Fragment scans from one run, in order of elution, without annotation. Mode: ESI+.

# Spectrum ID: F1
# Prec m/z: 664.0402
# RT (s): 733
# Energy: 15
mz           INTENSITY
-------------------------
636.2679     9
635.7714     24
567.1918     7
566.1958     21
456.7235     10
438.1542     7
437.1505     25
359.1001     20
293.0992     12
147.0918     100

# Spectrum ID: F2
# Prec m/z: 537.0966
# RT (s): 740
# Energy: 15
mz           INTENSITY
-------------------------
508.0089     6
437.1514     19
428.0369     9
312.0497     4
293.0991     8
288.0629     4
231.0458     6
137.0653     5
136.0621     100
130.0485     4

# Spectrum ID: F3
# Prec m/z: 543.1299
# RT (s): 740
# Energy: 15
mz           INTENSITY
-------------------------
543.1312     100
520.1069     2
513.3791     2
450.2077     3
392.8910     2
297.1242     2
250.0938     10
166.0910     2
136.0635     8
126.0535     6

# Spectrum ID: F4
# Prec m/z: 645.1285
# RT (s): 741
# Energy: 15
mz           INTENSITY
-------------------------
527.1520     5
441.0566     8
428.0339     26
387.0487     9
387.0391     7
231.0421     15
179.0491     7
162.0228     6
136.0620     100
131.0456     5

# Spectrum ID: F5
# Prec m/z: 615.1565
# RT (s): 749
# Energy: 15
mz           INTENSITY
-------------------------
357.0703     35
356.0760     20
355.0733     18
233.0403     38
232.0462     40
231.0432     100
185.0381     25
177.0330     23
131.0456     20
130.0504     17

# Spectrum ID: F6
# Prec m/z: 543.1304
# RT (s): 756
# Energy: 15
mz           INTENSITY
-------------------------
543.1304     100
509.0771     1
490.5444     1
112.9259     1

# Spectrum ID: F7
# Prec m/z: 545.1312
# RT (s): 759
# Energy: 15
mz           INTENSITY
-------------------------
545.1382     78
545.1271     100
509.0759     6
447.9815     6
424.0584     6
409.1863     10
333.0887     7
222.1257     7
204.1143     6
188.0923     7

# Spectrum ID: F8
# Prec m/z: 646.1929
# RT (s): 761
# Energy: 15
mz           INTENSITY
-------------------------
527.1609     7
444.7029     4
307.1755     6
293.7586     5
241.0853     4
195.0743     4
189.0837     4
142.0270     100
136.0608     17
129.1027     5

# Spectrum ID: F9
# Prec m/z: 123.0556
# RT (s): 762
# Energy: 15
mz           INTENSITY
-------------------------
123.0558     100
123.0086     91

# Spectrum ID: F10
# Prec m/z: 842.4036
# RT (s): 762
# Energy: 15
mz           INTENSITY
-------------------------
842.4028     92
839.3882     64
839.0648     56
828.0120     45
824.2472     39
818.4016     42
814.1199     40
769.4969     43
765.2399     100
129.1056     39

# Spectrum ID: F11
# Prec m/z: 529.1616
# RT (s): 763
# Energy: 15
mz           INTENSITY
-------------------------
529.1619     100
366.1086     22
334.0318     30
330.0580     12
312.0556     8
312.0487     10
214.0737     12
136.0628     19
129.1007     10
100.9891     8

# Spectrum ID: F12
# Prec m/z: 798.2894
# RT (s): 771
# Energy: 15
mz           INTENSITY
-------------------------
789.5411     48
777.3811     44
776.2871     54
767.2493     52
742.7366     49
136.0768     94
129.1014     94
129.0677     53
120.0808     100
110.0716     88

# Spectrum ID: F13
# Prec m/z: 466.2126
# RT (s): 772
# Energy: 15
mz           INTENSITY
-------------------------
466.2181     21
434.2441     19
347.1764     22
346.1703     100
311.1407     17
311.1316     20
243.1006     28
231.0444     25
220.0403     18
185.0375     22

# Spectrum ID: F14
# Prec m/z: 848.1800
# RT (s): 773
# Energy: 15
mz           INTENSITY
-------------------------
848.1754     53
831.0512     50
828.8895     100
825.7236     55
825.6409     53
794.1783     44
784.6503     47
752.9796     46
129.1024     47
120.0816     77

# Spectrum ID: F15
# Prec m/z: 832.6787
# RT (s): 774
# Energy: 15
mz           INTENSITY
-------------------------
808.3454     22
400.9846     21
356.0689     35
355.0687     100
341.0166     22
281.0527     60
221.0840     38
147.0659     37
129.1034     21
120.0810     20

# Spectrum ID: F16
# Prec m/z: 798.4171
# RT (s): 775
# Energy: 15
mz           INTENSITY
-------------------------
796.3809     69
725.6913     53
723.0522     54
722.5237     58
506.0956     50
238.9154     83
155.0810     51
136.0766     60
129.1032     100
120.0816     84

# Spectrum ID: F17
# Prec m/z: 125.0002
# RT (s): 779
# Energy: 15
mz           INTENSITY
-------------------------
125.0042     100

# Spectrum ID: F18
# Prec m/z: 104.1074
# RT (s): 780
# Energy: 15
mz           INTENSITY
-------------------------
104.1087     100

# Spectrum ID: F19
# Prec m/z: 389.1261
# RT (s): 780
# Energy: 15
mz           INTENSITY
-------------------------
255.1335     4
228.1198     5
225.1234     37
206.0553     100
184.0739     14
180.1018     5
146.9824     92
130.0886     11
128.0706     13
104.1073     32

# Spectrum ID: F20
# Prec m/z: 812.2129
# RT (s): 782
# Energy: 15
mz           INTENSITY
-------------------------
807.5428     81
803.2005     100
796.5921     59
795.4055     52
794.3892     55
793.3870     60
777.3922     61
760.7570     52
129.1029     73
120.0828     86

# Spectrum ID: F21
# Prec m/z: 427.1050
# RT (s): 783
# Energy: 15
mz           INTENSITY
-------------------------
368.0298     5
350.0212     26
245.0381     8
244.0392     100
231.7634     8
184.9676     39
166.9574     9
158.9515     17
140.9420     8
136.0619     27

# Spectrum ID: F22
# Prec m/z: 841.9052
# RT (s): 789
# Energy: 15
mz           INTENSITY
-------------------------
841.8951     51
839.0735     68
812.9713     87
786.3143     53
780.7006     69
780.2132     100
707.1270     51
183.1117     52
181.0979     63
136.0760     59

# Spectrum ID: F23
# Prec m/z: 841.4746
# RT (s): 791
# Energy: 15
mz           INTENSITY
-------------------------
841.4661     100
837.7698     23
828.9780     34
815.3947     26
809.6226     31
797.9359     33
159.2057     31
159.0918     25
136.0757     24
120.0819     23

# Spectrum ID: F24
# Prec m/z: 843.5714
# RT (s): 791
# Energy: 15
mz           INTENSITY
-------------------------
841.4056     49
837.8612     85
832.1395     49
832.0989     57
820.8872     100
768.5757     49
750.0198     57
741.2624     48
699.9788     47
129.1029     94

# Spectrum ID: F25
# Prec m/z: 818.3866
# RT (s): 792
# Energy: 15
mz           INTENSITY
-------------------------
811.8362     52
805.3734     50
778.3870     49
778.0425     65
777.7263     55
777.3801     46
681.6953     58
655.8564     46
532.2798     58
120.0803     100

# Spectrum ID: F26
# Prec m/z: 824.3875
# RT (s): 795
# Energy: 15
mz           INTENSITY
-------------------------
824.3820     91
806.7970     68
804.6879     74
778.5996     81
754.1868     70
732.8796     67
719.7640     68
682.3346     100
120.0835     76
110.0711     77

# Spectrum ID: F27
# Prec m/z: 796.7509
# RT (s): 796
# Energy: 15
mz           INTENSITY
-------------------------
794.7974     36
793.0059     44
785.0701     44
770.7402     39
749.6347     36
570.7947     35
556.3140     34
506.5876     35
136.0799     54
110.0713     100

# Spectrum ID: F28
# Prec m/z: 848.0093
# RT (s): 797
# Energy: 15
mz           INTENSITY
-------------------------
841.9462     54
841.0752     73
828.2953     53
804.4293     100
804.4009     48
776.1258     65
770.5643     70
141.1031     72
129.1020     58
110.0725     57

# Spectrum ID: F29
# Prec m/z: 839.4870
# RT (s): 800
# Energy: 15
mz           INTENSITY
-------------------------
835.2374     69
834.6063     69
830.1257     87
827.4277     91
823.5723     71
735.3578     85
698.8414     72
129.1039     100
120.0800     71
110.0697     78

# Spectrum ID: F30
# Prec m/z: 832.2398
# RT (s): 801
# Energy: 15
mz           INTENSITY
-------------------------
472.3425     15
357.0641     16
356.0701     18
355.0697     100
341.0134     15
281.0512     69
266.9983     31
221.0861     40
207.0319     23
147.0656     23

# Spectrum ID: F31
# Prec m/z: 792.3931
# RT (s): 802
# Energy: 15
mz           INTENSITY
-------------------------
780.8318     58
755.7183     45
754.4025     44
734.0156     45
704.1309     70
155.0809     50
141.1014     43
136.0610     60
129.1032     100
120.0803     58

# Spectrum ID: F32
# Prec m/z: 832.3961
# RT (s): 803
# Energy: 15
mz           INTENSITY
-------------------------
819.8212     39
800.3583     53
357.0659     44
355.0694     100
341.0182     33
282.0530     31
281.0513     73
266.9974     37
221.0839     60
207.0318     35

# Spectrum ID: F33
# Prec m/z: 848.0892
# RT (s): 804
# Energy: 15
mz           INTENSITY
-------------------------
845.7296     82
838.0104     78
793.1634     55
759.9542     51
718.0895     46
167.0375     82
136.0788     44
129.1028     64
120.0817     59
110.0715     100

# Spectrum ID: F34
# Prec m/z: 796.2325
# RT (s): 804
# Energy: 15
mz           INTENSITY
-------------------------
761.8289     61
753.8945     59
716.5678     55
669.3469     56
639.2918     57
235.1208     58
167.0816     82
130.0528     56
129.1060     95
110.0719     100

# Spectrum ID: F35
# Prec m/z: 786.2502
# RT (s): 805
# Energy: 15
mz           INTENSITY
-------------------------
786.2496     100
783.8217     2
754.0382     2
731.2744     4
687.1862     2
686.1888     5
609.1882     2
184.0738     3
136.0627     2
110.0721     4

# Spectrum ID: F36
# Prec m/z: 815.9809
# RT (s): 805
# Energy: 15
mz           INTENSITY
-------------------------
804.9675     70
797.7037     60
792.9106     70
789.0643     58
776.9050     53
691.8126     53
625.8261     56
136.0734     59
129.1033     96
110.0718     100

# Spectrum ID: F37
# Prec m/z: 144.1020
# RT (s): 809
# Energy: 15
mz           INTENSITY
-------------------------
144.1055     100

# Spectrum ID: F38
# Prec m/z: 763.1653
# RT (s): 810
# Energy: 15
mz           INTENSITY
-------------------------
744.4664     95
722.0953     64
703.6685     66
681.2630     97
208.1086     63
181.0615     63
130.0507     62
129.1023     99
127.0880     66
110.0735     100

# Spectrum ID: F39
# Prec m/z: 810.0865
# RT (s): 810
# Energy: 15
mz           INTENSITY
-------------------------
798.1579     44
744.9844     57
681.3479     54
678.8234     43
285.1322     51
136.0616     53
130.0511     45
129.1027     100
120.0803     58
110.0725     62

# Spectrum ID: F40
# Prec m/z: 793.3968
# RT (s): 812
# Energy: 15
mz           INTENSITY
-------------------------
782.8400     46
781.2314     100
774.9999     60
763.0861     97
257.1777     45
130.0501     47
129.1036     78
110.0724     58
108.1168     62
101.9489     44

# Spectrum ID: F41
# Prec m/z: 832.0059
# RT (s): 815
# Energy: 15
mz           INTENSITY
-------------------------
809.0669     60
782.3858     43
748.2656     38
356.0701     28
355.0693     100
281.0502     45
267.0018     40
221.0855     47
129.1024     52
110.0719     38

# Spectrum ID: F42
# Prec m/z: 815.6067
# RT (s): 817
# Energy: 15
mz           INTENSITY
-------------------------
813.2063     52
810.5684     49
808.7574     44
742.4825     49
738.5851     51
707.8657     49
537.5969     44
130.0493     53
129.1034     51
110.0719     100

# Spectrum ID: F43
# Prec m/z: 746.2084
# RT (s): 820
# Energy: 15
mz           INTENSITY
-------------------------
746.2083     100
728.8331     1
309.3770     1
209.8126     1
136.0614     1
130.0517     1
129.1039     2
128.1490     1
119.0872     2
110.0715     3

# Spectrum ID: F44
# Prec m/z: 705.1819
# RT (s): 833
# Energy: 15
mz           INTENSITY
-------------------------
705.1831     100

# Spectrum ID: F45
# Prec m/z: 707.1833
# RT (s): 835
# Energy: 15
mz           INTENSITY
-------------------------
707.1843     100
705.1876     1
688.4422     2
640.5054     1
582.6044     1
194.7749     1
139.0544     1
129.1022     1
126.0561     1
110.0727     3

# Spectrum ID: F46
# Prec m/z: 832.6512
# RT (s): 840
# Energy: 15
mz           INTENSITY
-------------------------
828.8160     48
800.4106     41
764.6570     43
748.1646     41
662.7717     49
380.1955     48
355.0725     55
221.0855     69
129.1024     100
110.0711     58

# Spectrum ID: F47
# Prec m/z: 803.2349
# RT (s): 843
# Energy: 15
mz           INTENSITY
-------------------------
759.1188     35
745.1952     38
645.4075     51
645.3415     39
393.1069     34
199.0687     41
186.1215     33
129.1020     100
120.0808     48
110.0726     73

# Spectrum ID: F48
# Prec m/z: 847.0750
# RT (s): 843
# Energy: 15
mz           INTENSITY
-------------------------
844.8572     55
844.0638     43
839.1265     42
835.2266     42
808.6493     50
799.3918     46
792.3696     47
129.1039     77
120.0814     91
110.0712     100

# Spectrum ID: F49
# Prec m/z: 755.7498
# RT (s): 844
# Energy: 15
mz           INTENSITY
-------------------------
750.0908     27
749.6112     35
657.2145     23
582.3025     22
415.0358     21
341.0177     23
326.9696     24
281.0507     100
221.0825     33
110.0725     51

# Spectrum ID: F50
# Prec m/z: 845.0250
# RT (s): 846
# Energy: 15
mz           INTENSITY
-------------------------
845.0167     43
841.2592     38
833.9149     48
827.8213     39
805.8224     41
759.3403     73
708.1797     39
676.8685     39
129.1034     67
110.0714     100

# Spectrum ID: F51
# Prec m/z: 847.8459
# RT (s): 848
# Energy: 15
mz           INTENSITY
-------------------------
825.2043     35
821.5794     49
820.3956     44
811.7546     34
800.8867     45
800.3443     35
130.0497     73
129.1028     69
120.0808     68
110.0721     100

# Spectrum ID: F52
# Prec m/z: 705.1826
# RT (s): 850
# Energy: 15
mz           INTENSITY
-------------------------
705.1827     100

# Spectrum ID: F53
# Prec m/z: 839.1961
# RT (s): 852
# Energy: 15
mz           INTENSITY
-------------------------
834.9519     41
832.1466     51
828.7740     56
828.5712     54
824.7288     43
810.2010     48
801.8588     47
155.0824     49
129.1029     100
110.0729     41

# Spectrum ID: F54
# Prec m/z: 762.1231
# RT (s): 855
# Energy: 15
mz           INTENSITY
-------------------------
752.1063     23
623.6971     23
387.1864     52
290.1347     33
235.1207     22
136.0776     63
130.0474     25
129.1023     100
120.0802     65
110.0723     75

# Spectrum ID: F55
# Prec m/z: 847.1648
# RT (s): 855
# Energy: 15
mz           INTENSITY
-------------------------
844.7263     70
841.4898     60
840.2704     62
820.3492     62
819.4507     72
806.4583     64
802.3972     63
775.3979     82
129.1028     100
110.0724     93

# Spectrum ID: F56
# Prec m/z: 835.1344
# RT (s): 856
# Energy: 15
mz           INTENSITY
-------------------------
833.3106     37
832.1295     47
831.7057     42
831.6772     38
802.9842     49
786.9542     51
357.0669     87
356.0709     40
281.0480     56
110.0724     100

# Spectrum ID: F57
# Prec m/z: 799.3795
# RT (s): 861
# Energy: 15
mz           INTENSITY
-------------------------
788.9332     46
728.7475     46
687.5804     45
646.3129     44
186.1236     54
155.0812     45
130.0498     53
129.1016     88
129.0666     48
110.0715     100

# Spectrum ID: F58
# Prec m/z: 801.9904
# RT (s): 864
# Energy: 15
mz           INTENSITY
-------------------------
799.6914     40
799.5345     41
794.0253     39
757.0112     33
751.6927     35
735.3770     43
686.5202     30
678.9883     32
129.1011     34
110.0724     100

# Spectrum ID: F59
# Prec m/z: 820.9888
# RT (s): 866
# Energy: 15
mz           INTENSITY
-------------------------
814.9380     100
810.5227     65
789.9738     62
787.4322     55
298.6977     62
152.8258     91
136.0768     66
129.1029     85
120.0801     72
110.0721     63

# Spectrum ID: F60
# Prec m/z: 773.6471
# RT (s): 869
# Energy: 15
mz           INTENSITY
-------------------------
768.4740     32
746.6144     27
733.0412     25
610.7961     37
550.1317     27
421.0844     26
130.0492     49
129.1022     100
120.0809     38
110.0703     29

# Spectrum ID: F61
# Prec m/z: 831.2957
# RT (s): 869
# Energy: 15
mz           INTENSITY
-------------------------
737.3723     37
355.0709     60
355.0641     67
341.0158     43
281.0511     100
267.0006     44
221.0857     36
147.0672     39
136.0741     39
129.1022     38

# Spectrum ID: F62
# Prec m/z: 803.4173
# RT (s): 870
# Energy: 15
mz           INTENSITY
-------------------------
784.2326     79
779.3909     61
759.3675     75
714.1031     69
712.5098     67
673.4959     100
241.0833     82
235.1211     71
136.0759     85
110.0725     96

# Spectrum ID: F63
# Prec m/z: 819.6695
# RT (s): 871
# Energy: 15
mz           INTENSITY
-------------------------
815.9889     53
810.3611     51
791.3945     100
777.4147     54
769.3282     61
726.0728     63
185.0928     56
136.0761     67
129.1018     54
120.0813     84

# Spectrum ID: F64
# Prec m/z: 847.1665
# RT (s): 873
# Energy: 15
mz           INTENSITY
-------------------------
844.0028     74
840.1510     68
840.0872     76
813.8770     100
808.1042     76
797.4026     65
136.0770     94
129.1048     86
120.0820     68
110.0718     74

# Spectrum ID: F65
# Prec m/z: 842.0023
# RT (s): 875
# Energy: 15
mz           INTENSITY
-------------------------
839.4459     51
834.6076     44
828.0951     51
817.4138     46
485.2874     47
169.1006     46
134.8980     60
129.1612     63
129.1038     100
110.0725     70

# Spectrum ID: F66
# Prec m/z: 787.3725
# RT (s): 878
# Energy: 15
mz           INTENSITY
-------------------------
738.1196     44
733.6946     43
729.3932     54
729.3788     46
623.1042     56
199.1105     52
184.0750     41
136.0749     46
129.1053     100
110.0732     51

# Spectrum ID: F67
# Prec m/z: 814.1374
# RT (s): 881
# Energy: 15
mz           INTENSITY
-------------------------
810.6132     69
807.9606     49
785.9583     43
751.3708     69
726.3480     42
645.8575     42
136.0771     46
129.1015     73
120.0808     100
110.0717     77

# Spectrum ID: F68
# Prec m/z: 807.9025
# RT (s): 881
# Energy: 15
mz           INTENSITY
-------------------------
803.7136     50
803.0558     63
796.7285     100
773.4202     55
771.6193     46
709.2328     65
220.0528     52
129.1035     91
120.0830     40
110.0722     88

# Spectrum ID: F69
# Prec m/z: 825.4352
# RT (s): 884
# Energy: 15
mz           INTENSITY
-------------------------
825.4356     100
823.4849     42
822.6049     39
792.4374     28
162.0748     29
144.0646     33
136.0754     30
129.1030     71
120.0825     52
110.0725     35

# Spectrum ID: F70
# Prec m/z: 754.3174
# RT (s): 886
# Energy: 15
mz           INTENSITY
-------------------------
744.5882     69
693.6583     76
632.9221     60
619.5176     62
231.0397     57
136.0768     63
129.1026     100
127.0902     65
120.0827     85
110.0707     87

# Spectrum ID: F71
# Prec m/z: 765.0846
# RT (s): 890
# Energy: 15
mz           INTENSITY
-------------------------
765.0887     100
761.6176     11
747.2059     7
746.0818     12
745.2773     8
708.3954     8
240.1350     7
129.0999     13
120.0812     11
110.0707     8

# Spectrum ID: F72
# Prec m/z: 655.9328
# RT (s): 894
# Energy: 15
mz           INTENSITY
-------------------------
653.5049     73
648.5663     84
640.3005     69
636.9815     71
630.9808     100
617.3847     73
542.4724     67
278.0692     74
183.1503     80
120.0806     64

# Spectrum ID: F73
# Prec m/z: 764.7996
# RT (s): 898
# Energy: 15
mz           INTENSITY
-------------------------
579.7858     52
546.5144     47
507.2085     50
410.2146     52
201.1236     52
136.0774     100
129.1036     88
120.0818     76
112.0863     55
110.0723     67

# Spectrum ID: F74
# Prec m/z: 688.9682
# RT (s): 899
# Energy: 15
mz           INTENSITY
-------------------------
686.5671     47
686.3664     36
675.7804     31
624.1423     38
227.1027     29
138.0563     36
129.1039     100
127.0880     33
120.0836     29
120.0803     56

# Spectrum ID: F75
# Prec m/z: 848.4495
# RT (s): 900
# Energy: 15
mz           INTENSITY
-------------------------
791.2552     15
791.2399     43
689.2073     100
671.1972     85
629.1899     20
527.1562     44
509.1454     87
365.1096     13
347.0958     22
110.0719     11

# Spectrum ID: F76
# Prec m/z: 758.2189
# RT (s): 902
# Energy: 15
mz           INTENSITY
-------------------------
415.0353     13
355.0668     13
342.0180     14
341.0179     40
326.9656     15
282.0516     25
281.0508     100
221.0843     20
207.0329     17
147.0651     20

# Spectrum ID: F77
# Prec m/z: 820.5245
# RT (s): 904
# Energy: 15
mz           INTENSITY
-------------------------
817.1482     80
816.6567     84
783.2449     87
763.5212     82
752.6257     77
745.3973     94
678.9094     72
653.2959     100
136.0789     77
129.1023     82

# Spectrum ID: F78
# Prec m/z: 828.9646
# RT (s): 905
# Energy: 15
mz           INTENSITY
-------------------------
827.3934     34
798.5131     38
355.0679     100
341.0201     38
281.0555     48
281.0478     48
259.8182     32
221.0845     60
144.0670     32
120.0821     47

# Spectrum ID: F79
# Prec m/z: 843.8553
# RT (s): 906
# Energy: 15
mz           INTENSITY
-------------------------
838.4393     75
834.0796     64
829.0704     93
821.8816     77
811.9883     64
784.1232     65
757.6129     96
757.1562     61
732.3666     59
129.1021     100

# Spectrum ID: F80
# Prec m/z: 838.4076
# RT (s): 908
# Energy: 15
mz           INTENSITY
-------------------------
838.4103     90
808.3716     70
802.0399     70
785.8387     70
779.8730     100
763.7201     71
757.7949     78
742.6605     92
240.1387     73
129.1002     100

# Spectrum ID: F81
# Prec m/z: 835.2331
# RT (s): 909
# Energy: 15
mz           INTENSITY
-------------------------
357.0671     100
356.0720     53
356.0630     26
355.0691     84
341.0169     28
283.0495     60
281.0512     98
266.9990     29
222.0865     39
221.0839     96

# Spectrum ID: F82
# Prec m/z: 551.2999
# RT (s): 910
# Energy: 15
mz           INTENSITY
-------------------------
551.3016     48
483.2875     30
303.1024     45
227.1027     35
199.1085     47
174.0584     42
146.0660     45
146.0623     48
129.1012     100
104.0528     57

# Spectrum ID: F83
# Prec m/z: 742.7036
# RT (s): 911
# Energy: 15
mz           INTENSITY
-------------------------
742.7081     100
740.3575     10
737.7062     10
737.3615     12
736.7019     8
723.7538     8
716.7731     8
700.3376     9
129.1037     13
120.0807     15

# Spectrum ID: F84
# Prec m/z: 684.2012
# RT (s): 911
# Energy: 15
mz           INTENSITY
-------------------------
430.0867     19
429.0871     48
355.0699     38
343.0154     20
342.0174     28
341.0168     100
281.0499     31
266.9984     36
221.0846     47
207.0320     43

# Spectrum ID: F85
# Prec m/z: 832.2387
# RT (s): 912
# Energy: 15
mz           INTENSITY
-------------------------
415.0361     14
357.0695     16
356.0695     41
355.0693     100
341.0181     27
281.0506     81
266.9990     29
221.0842     48
207.0322     17
147.0664     20

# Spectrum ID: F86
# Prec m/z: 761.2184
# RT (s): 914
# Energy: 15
mz           INTENSITY
-------------------------
343.0210     25
343.0130     28
342.0181     42
284.0472     30
283.0543     33
283.0468     65
282.0499     100
281.0515     100
221.0863     26
147.0651     49

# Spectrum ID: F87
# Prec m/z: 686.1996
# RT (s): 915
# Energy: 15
mz           INTENSITY
-------------------------
431.0829     38
430.0890     45
429.0885     38
355.0677     43
343.0151     60
342.0187     63
341.0181     100
281.0501     56
221.0840     50
147.0665     46

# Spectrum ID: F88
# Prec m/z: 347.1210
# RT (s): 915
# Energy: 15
mz           INTENSITY
-------------------------
303.2115     14
256.2661     18
238.9315     14
220.1318     14
212.0394     56
190.0739     13
136.0626     100
130.0894     34
119.0344     18
101.0639     13

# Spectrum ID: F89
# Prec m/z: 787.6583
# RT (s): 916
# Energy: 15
mz           INTENSITY
-------------------------
781.1541     39
772.2789     61
751.8674     48
748.0600     40
597.2488     41
567.2717     56
368.7177     42
209.1409     51
184.0751     100
155.1502     86

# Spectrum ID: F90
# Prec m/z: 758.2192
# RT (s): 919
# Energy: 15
mz           INTENSITY
-------------------------
503.1070     11
355.0696     17
342.0199     12
341.0183     42
326.9661     14
282.0514     22
281.0509     100
221.0845     25
207.0320     15
147.0657     17

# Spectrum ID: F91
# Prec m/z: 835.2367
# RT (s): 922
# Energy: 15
mz           INTENSITY
-------------------------
357.0675     100
356.0701     79
355.0689     91
341.0173     32
283.0481     51
282.0513     52
281.0509     88
266.9981     41
221.0843     66
207.0322     37

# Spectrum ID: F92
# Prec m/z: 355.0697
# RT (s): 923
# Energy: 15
mz           INTENSITY
-------------------------
324.9802     7
268.9962     15
268.0002     28
267.0000     100
252.9672     13
252.9456     7
251.9669     8
250.9666     57
222.9364     12
178.9637     9

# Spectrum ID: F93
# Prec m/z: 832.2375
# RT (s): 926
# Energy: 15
mz           INTENSITY
-------------------------
357.0670     16
356.0695     24
355.0692     100
341.0175     27
282.0512     19
281.0501     69
266.9984     30
221.0843     43
207.0332     19
147.0663     18

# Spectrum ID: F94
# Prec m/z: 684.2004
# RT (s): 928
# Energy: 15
mz           INTENSITY
-------------------------
429.0880     43
355.0682     40
343.0138     17
342.0158     30
341.0177     100
281.0494     22
266.9992     23
221.0844     47
207.0345     20
147.0652     23

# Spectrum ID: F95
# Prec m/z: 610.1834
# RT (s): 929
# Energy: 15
mz           INTENSITY
-------------------------
400.9848     30
356.0656     34
355.0761     65
355.0662     79
281.0496     56
267.9964     27
266.9991     100
231.0435     67
221.0841     61
147.0656     39

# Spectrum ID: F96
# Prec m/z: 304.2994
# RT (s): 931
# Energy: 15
mz           INTENSITY
-------------------------
304.2975     69
266.9956     12
265.0211     9
262.1812     21
250.9660     17
231.0408     6
213.2422     8
212.2382     100
148.9266     6
142.0261     12

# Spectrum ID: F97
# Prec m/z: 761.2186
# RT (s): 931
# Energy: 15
mz           INTENSITY
-------------------------
343.0145     39
342.0175     48
341.0177     38
283.0481     89
282.0525     52
281.0506     100
222.0855     27
221.0853     28
207.0310     26
147.0660     54

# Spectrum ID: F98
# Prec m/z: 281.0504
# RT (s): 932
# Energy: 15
mz           INTENSITY
-------------------------
281.0516     46
265.0202     87
250.9864     35
250.9685     44
249.9884     43
248.9933     47
248.9883     100
205.0157     48
202.0489     40
191.0009     44

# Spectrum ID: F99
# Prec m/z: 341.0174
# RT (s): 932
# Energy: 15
mz           INTENSITY
-------------------------
327.9643     18
326.9669     100
324.9909     41
314.9305     15
298.9162     10
296.9188     19
241.2345     16
240.2329     97
193.0691     18
170.9071     9

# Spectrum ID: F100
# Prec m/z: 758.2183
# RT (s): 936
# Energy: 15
mz           INTENSITY
-------------------------
429.0883     18
415.0364     14
341.0173     40
326.9654     15
283.0475     14
282.0496     17
281.0513     100
221.0852     29
207.0326     23
147.0661     22

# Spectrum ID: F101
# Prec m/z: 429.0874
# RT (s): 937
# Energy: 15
mz           INTENSITY
-------------------------
342.0140     24
341.0167     100
327.9652     15
326.9617     40
324.9854     76
207.0309     28
149.0475     15
149.0424     30
148.0678     20
147.0673     61

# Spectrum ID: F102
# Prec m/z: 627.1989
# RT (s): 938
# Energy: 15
mz           INTENSITY
-------------------------
627.1943     52
447.1351     85
404.0989     68
288.1033     24
266.9941     26
233.0457     32
163.0820     26
162.0773     100
162.0725     30
126.0533     36

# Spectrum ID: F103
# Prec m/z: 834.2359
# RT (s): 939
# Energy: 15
mz           INTENSITY
-------------------------
357.0673     86
356.0690     100
355.0702     89
341.0176     44
283.0487     41
282.0503     65
281.0547     44
281.0477     66
221.0841     82
147.0663     42

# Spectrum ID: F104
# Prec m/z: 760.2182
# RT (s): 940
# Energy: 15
mz           INTENSITY
-------------------------
417.0354     17
342.0164     20
341.0168     33
326.9630     15
283.0486     39
282.0505     64
281.0508     100
221.0842     17
207.0319     20
147.0661     42

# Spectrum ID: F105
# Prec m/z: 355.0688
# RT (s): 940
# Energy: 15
mz           INTENSITY
-------------------------
355.0706     10
324.9867     17
268.9967     12
268.9793     8
267.9983     15
266.9996     100
252.9677     10
251.9668     12
250.9666     71
222.9359     10

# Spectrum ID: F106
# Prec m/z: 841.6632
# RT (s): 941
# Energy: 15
mz           INTENSITY
-------------------------
841.6736     100
841.6523     53
815.7138     5
809.4094     8
777.5668     8
661.5687     6
604.3585     6
604.3163     7
601.4847     6
497.9164     7

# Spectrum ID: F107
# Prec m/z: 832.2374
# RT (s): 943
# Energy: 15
mz           INTENSITY
-------------------------
832.2384     13
356.0680     22
355.0696     100
341.0181     27
281.0506     77
267.0007     24
266.9941     15
221.0843     49
207.0328     16
147.0653     20

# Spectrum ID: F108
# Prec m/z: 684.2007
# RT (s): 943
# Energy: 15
mz           INTENSITY
-------------------------
429.0887     41
355.0699     42
343.0131     26
342.0191     26
341.0168     100
281.0493     23
266.9986     40
221.0852     54
207.0322     43
147.0667     31

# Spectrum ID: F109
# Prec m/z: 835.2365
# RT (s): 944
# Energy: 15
mz           INTENSITY
-------------------------
357.0680     89
356.0682     72
355.0692     100
283.0486     54
282.0499     43
281.0508     87
266.9991     31
222.0859     28
221.0839     57
207.0326     38

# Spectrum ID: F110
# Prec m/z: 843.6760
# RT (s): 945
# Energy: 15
mz           INTENSITY
-------------------------
843.6725     100
779.7698     9
756.7624     16
693.2127     9
575.5045     14
573.4741     11
549.4873     21
547.4667     17
355.0623     9
339.2928     16

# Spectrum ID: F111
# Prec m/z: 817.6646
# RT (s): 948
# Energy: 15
mz           INTENSITY
-------------------------
817.6637     100
575.4990     15
549.4844     43
549.4755     15
547.4881     9
547.4693     13
521.4536     13
432.0928     8
316.8418     22
126.0974     16

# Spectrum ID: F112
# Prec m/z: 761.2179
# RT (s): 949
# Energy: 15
mz           INTENSITY
-------------------------
343.0147     50
284.0503     36
283.0490     72
282.0561     32
282.0459     28
281.0515     100
221.0854     30
207.0336     19
147.0640     21
135.9647     52

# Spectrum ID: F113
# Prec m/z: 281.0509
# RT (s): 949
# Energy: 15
mz           INTENSITY
-------------------------
281.0503     38
265.0200     52
250.9686     37
249.9881     26
248.9876     100
205.0193     23
202.0504     16
192.9801     16
191.0029     19
178.9665     24

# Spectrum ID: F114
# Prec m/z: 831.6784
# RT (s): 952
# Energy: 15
mz           INTENSITY
-------------------------
831.6743     16
356.0706     33
355.0695     100
341.0178     30
282.0506     18
281.0507     68
266.9986     23
221.0841     42
207.0327     19
147.0664     18

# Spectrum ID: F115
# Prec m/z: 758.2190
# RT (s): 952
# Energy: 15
mz           INTENSITY
-------------------------
415.0371     15
342.0180     14
341.0172     41
326.9657     15
282.0518     28
281.0508     100
266.9992     15
221.0840     27
207.0336     19
147.0656     31

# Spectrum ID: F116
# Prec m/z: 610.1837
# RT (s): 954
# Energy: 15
mz           INTENSITY
-------------------------
400.9853     18
357.0710     15
356.0690     44
355.0700     100
282.0488     15
281.0508     52
266.9990     86
265.0208     15
221.0833     63
147.0653     31

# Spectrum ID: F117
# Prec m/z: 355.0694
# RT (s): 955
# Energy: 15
mz           INTENSITY
-------------------------
326.9630     9
324.9894     10
268.9973     13
267.9994     25
266.9986     100
251.9703     15
250.9675     61
222.9358     11
214.0735     13
109.0825     12

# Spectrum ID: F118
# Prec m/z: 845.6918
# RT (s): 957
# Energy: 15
mz           INTENSITY
-------------------------
845.6914     100
577.5206     43
577.5067     12
575.5118     10
575.4979     37
551.5015     17
549.4852     45
547.4765     7
547.4606     6
339.2868     7

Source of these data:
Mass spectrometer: Waters SYNAPT G2-S
